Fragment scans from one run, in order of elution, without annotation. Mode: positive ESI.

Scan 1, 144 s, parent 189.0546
#mz,RA
189.0546,1.00
129.0336,0.18
161.0597,0.10
131.0493,0.02
130.0365,0.01
162.0625,0.01

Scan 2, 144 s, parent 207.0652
#mz,RA
189.0549,1.00
119.0495,0.33
147.0443,0.32
91.0548,0.18
175.0392,0.17
177.0549,0.15
145.0286,0.13
207.0655,0.10
190.0582,0.08
129.0337,0.06

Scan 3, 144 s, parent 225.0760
#mz,RA
147.0443,1.00
119.0495,0.79
95.0497,0.43
175.0393,0.38
91.0548,0.36
67.0550,0.28
123.0444,0.20
189.0549,0.18
165.0551,0.09
79.0549,0.08
148.0475,0.07
64.0656,0.07
109.0650,0.07
207.0656,0.07
137.0597,0.07
64.0617,0.06
149.0603,0.05
193.0496,0.05
81.0705,0.05
93.0704,0.05
165.0069,0.05
103.0394,0.05
135.0443,0.04
71.0134,0.04
105.0338,0.04
107.0496,0.04

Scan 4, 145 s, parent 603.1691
#mz,RA
203.0525,1.00
409.1106,0.74
147.0444,0.21
247.0586,0.19
215.0309,0.19
189.0551,0.14
185.0424,0.13
229.0469,0.13
175.0394,0.11
207.0648,0.11
120.9900,0.10
410.1140,0.05
123.0442,0.05

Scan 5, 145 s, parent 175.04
#mz,RA
91.0547,1.00
147.0440,0.74
119.0493,0.63
175.0390,0.16
92.0580,0.04
79.0548,0.04

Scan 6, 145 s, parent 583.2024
#mz,RA
177.0547,1.00
145.0284,0.34
149.0598,0.15
191.0704,0.12
178.0574,0.04

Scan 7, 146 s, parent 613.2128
#mz,RA
207.0653,1.00
175.0391,0.96
147.0441,0.19
119.0496,0.14
149.0599,0.12
191.0702,0.11
177.0550,0.10
176.0424,0.05

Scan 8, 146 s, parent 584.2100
#mz,RA
177.0547,1.00
145.0285,0.39
178.0581,0.19
149.0598,0.15
191.0704,0.10
146.0318,0.05

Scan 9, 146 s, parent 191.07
#mz,RA
159.0442,1.00
191.0711,0.57
131.0493,0.17
119.0858,0.10
160.0475,0.06
130.0369,0.06

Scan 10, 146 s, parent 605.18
#mz,RA
249.0732,1.00
443.1313,0.49
177.0546,0.36
199.0365,0.36
217.0470,0.33
235.0573,0.28
227.0910,0.27
411.1078,0.21
209.0805,0.18
203.0522,0.13
149.0595,0.11
231.0631,0.11
605.1845,0.11
195.0650,0.07
250.0765,0.06
185.0425,0.05
444.1330,0.05
425.1210,0.04

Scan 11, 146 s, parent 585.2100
#mz,RA
177.0546,1.00
178.0580,0.56
145.0284,0.39
146.0317,0.19
149.0597,0.17
191.0702,0.10
150.0629,0.09
64.0735,0.07
179.0601,0.06
192.0737,0.05

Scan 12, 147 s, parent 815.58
#mz,RA
815.5801,1.00
64.1385,0.11
770.1170,0.01

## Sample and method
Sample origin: Euphorbiaceae
MS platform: Q-Exactive Plus
Preparation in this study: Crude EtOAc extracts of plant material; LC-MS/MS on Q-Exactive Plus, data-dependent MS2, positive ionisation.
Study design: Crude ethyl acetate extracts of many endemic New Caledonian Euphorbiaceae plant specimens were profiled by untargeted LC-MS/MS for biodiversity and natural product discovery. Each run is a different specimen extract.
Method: Q-Exactive Plus, ddMS2, positive mode
Setting: New Caledonia
Extract: ethyl acetate
Material: plant crude extract
Data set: New Caledonian Euphorbiaceae part2
